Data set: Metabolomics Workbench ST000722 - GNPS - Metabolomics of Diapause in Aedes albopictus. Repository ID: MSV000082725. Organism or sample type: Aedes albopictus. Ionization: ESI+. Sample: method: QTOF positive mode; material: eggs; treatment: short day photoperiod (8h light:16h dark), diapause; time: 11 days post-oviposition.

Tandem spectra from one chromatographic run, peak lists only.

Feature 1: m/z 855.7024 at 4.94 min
{"mz_array": [207.996,413.267,439.377,464.413,465.427,670.483,768.460,855.713], "intensity_array": [67,109,433,45,1000,118,41,294]}

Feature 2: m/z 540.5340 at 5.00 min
{"mz_array": [59.062,88.116,100.113,149.092,162.110,163.108,189.089,191.104,208.135,234.116,235.097,252.122,253.105,253.114,283.216,283.235,431.101,439.374,473.398,504.490,505.374,505.410,505.498,523.412,523.451,540.534], "intensity_array": [52,46,220,138,62,58,67,161,84,44,58,114,41,189,54,126,54,869,56,65,44,58,116,1000,86,545]}

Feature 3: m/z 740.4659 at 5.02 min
{"mz_array": [162.954,184.070,232.208,250.220,350.341,370.324,542.489,560.499,578.504,599.423,599.490,599.517,681.381,722.539,738.088,740.461], "intensity_array": [11,10,7,19,13,6,10,21,14,9,25,11,144,9,13,1000]}

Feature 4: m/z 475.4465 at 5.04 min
{"mz_array": [59.062,153.016,251.051,363.178,422.428,457.348,475.448], "intensity_array": [414,101,40,24,39,40,1000]}

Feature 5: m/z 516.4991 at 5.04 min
{"mz_array": [55.056,100.112,181.122,299.225,299.233,403.385,443.279,449.421,456.323,456.354,481.396,498.423,499.350,499.452,499.479,516.498], "intensity_array": [24,360,17,37,60,61,86,27,55,101,155,39,130,56,116,1000]}

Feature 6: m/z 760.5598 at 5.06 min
{"mz_array": [184.073,575.498,601.518,702.505,742.538,760.567], "intensity_array": [157,53,72,1000,58,522]}

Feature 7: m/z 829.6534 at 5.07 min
{"mz_array": [439.374,550.492,551.490,552.499,812.525,829.647], "intensity_array": [1000,87,63,123,52,248]}

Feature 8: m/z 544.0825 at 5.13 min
{"mz_array": [59.063,100.114,173.092,227.003,255.042,378.948,378.975,486.041,509.336,527.351,527.404], "intensity_array": [983,89,233,267,71,259,259,98,1000,305,814]}

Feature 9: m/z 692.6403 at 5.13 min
{"mz_array": [184.072,185.076,186.080,282.272,301.138,302.144,306.280,308.295,323.271,324.295,367.332,369.344,413.266,414.269,551.484,551.504,577.506,657.497,674.622,675.435], "intensity_array": [516,159,70,54,301,248,859,728,46,75,438,325,674,1000,56,64,185,41,62,58]}

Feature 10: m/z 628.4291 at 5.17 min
{"mz_array": [137.060,217.016,350.342,377.378,531.445,548.467,610.432,611.396,628.428], "intensity_array": [212,65,30,28,80,450,167,148,1000]}

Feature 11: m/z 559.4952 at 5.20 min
{"mz_array": [97.105,111.118,155.182,379.296,409.443,427.432,427.458,541.478,542.444,542.512], "intensity_array": [82,45,42,189,1000,105,70,157,138,158]}

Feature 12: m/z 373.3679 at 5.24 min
{"mz_array": [57.036,57.073,59.063,71.088,75.045,85.102,93.056,97.102,121.103,155.181,263.243,271.939,338.331,355.198,355.308,355.363,356.108,356.327,373.369], "intensity_array": [106,83,11,47,133,63,179,9,10,7,20,19,17,17,51,68,17,34,1000]}

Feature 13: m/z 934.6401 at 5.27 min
{"mz_array": [415.175,471.234,527.301,563.225,581.238,583.363,619.293,637.300,639.429,675.349,693.362,731.413,749.428,787.476,805.486,861.540,861.571,899.602,934.643], "intensity_array": [40,54,97,25,61,22,29,78,21,47,128,93,235,17,63,12,12,11,1000]}

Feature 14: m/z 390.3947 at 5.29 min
{"mz_array": [57.036,71.087,75.046,93.056,355.355,373.367,390.395], "intensity_array": [80,47,112,173,65,1000,328]}

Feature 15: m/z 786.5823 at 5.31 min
{"mz_array": [184.073,413.266,507.438,508.442,601.519,728.524,786.584], "intensity_array": [180,44,67,127,524,1000,904]}

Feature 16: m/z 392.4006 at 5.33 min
{"mz_array": [149.023,150.026,167.033,168.036,280.162,375.374], "intensity_array": [1000,509,137,68,84,131]}

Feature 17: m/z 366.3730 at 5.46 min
{"mz_array": [88.113,331.337,349.347,366.373], "intensity_array": [1000,47,101,830]}

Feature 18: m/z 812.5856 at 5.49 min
{"mz_array": [184.073,625.519,626.521,627.526,754.538], "intensity_array": [108,59,93,443,1000]}

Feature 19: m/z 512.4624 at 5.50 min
{"mz_array": [241.180,311.259,477.393,512.464], "intensity_array": [149,1000,287,828]}

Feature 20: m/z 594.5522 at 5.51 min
{"mz_array": [226.216,287.271,308.295,337.280,369.345,559.441,576.553,577.417,577.483,577.517,594.554], "intensity_array": [160,73,208,19,108,20,12,15,11,10,1000]}

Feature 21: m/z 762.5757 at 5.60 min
{"mz_array": [184.073,337.274,577.509,621.486,704.521], "intensity_array": [76,69,82,1000,311]}

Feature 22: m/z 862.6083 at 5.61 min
{"mz_array": [184.074,602.514,730.556,731.514,731.545,804.554,862.614], "intensity_array": [140,63,48,42,100,1000,213]}

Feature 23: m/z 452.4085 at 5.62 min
{"mz_array": [71.086,83.091,100.041,182.118,200.133,308.291,336.328,363.376,379.349,379.377,434.453,452.408], "intensity_array": [12,25,53,295,20,75,46,22,17,50,27,1000]}

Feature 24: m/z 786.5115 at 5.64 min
{"mz_array": [601.518,645.487,786.517], "intensity_array": [964,593,1000]}

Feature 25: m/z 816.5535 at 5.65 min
{"mz_array": [175.111,184.075,269.146,281.157,325.216,337.220,375.196,425.169,431.263,476.318,487.322,537.296,562.232,575.493,593.364,625.507,626.523,626.543,627.527,630.534,631.539,631.571,649.420,730.538,731.545,732.514,732.542,733.501,733.539,733.573,743.473,758.544,799.514,799.541,799.559,816.560], "intensity_array": [12,70,15,33,119,48,56,64,95,55,264,73,49,18,53,14,51,11,189,11,15,19,52,99,196,19,12,21,21,55,51,33,51,11,30,1000]}

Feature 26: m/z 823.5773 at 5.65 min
{"mz_array": [220.038,286.071,304.082,502.495,520.510,739.544,805.569,823.577], "intensity_array": [39,25,49,121,520,24,55,1000]}

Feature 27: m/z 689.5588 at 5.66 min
{"mz_array": [547.472,548.475], "intensity_array": [111,1000]}

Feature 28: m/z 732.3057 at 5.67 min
{"mz_array": [125.000,184.073,185.075,186.077,730.208], "intensity_array": [68,1000,467,226,69]}

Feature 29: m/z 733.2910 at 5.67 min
{"mz_array": [184.073,185.076,186.077,187.080], "intensity_array": [1000,437,325,40]}

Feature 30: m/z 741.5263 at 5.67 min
{"mz_array": [184.073,476.314,552.507,569.455,600.496,693.444,730.537,731.541,741.517], "intensity_array": [198,41,126,128,95,135,1000,81,291]}

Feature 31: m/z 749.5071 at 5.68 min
{"mz_array": [184.071,417.241,476.250,476.312,547.474,547.494,564.503,622.400,638.240,709.411,730.503,730.528,749.511], "intensity_array": [32,20,23,271,20,11,29,46,11,41,12,39,1000]}

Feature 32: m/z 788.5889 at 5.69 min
{"mz_array": [184.072,603.526,730.538,788.591], "intensity_array": [135,45,1000,208]}

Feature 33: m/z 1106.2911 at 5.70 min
{"mz_array": [184.072,730.537,731.548,752.519,753.532,1106.286], "intensity_array": [41,632,60,1000,88,213]}

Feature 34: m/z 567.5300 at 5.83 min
{"mz_array": [95.087,495.494,501.496,513.503,519.507,531.516,549.527,567.535], "intensity_array": [41,218,59,424,44,1000,639,680]}

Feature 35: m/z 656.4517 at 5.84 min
{"mz_array": [137.061,217.021,309.053,509.411,559.465,576.496,603.542,621.420,638.503,639.411,639.438,656.454], "intensity_array": [265,148,40,34,44,540,55,84,28,24,159,1000]}

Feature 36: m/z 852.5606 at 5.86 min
{"mz_array": [304.078,549.489,575.508,768.521,816.530,816.558,834.555,852.559], "intensity_array": [23,546,29,102,31,25,75,1000]}

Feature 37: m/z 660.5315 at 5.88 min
{"mz_array": [206.189,207.193,500.482,501.484,518.496,519.495,642.502], "intensity_array": [252,169,88,1000,41,463,662]}

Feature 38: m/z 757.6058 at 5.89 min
{"mz_array": [86.097,124.999,184.072,184.960,185.074,495.326,755.144], "intensity_array": [46,105,1000,58,407,42,163]}

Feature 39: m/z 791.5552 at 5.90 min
{"mz_array": [603.537,604.538,605.539,606.542,791.550], "intensity_array": [68,351,257,911,1000]}

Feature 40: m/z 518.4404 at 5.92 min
{"mz_array": [69.035,97.029,115.039,157.048,159.066,175.060,206.189,328.244,336.323,356.289,357.286,381.306,423.392,483.392,500.484,501.406,501.435,518.439], "intensity_array": [81,277,839,66,46,948,67,55,84,94,52,55,57,38,405,62,130,1000]}
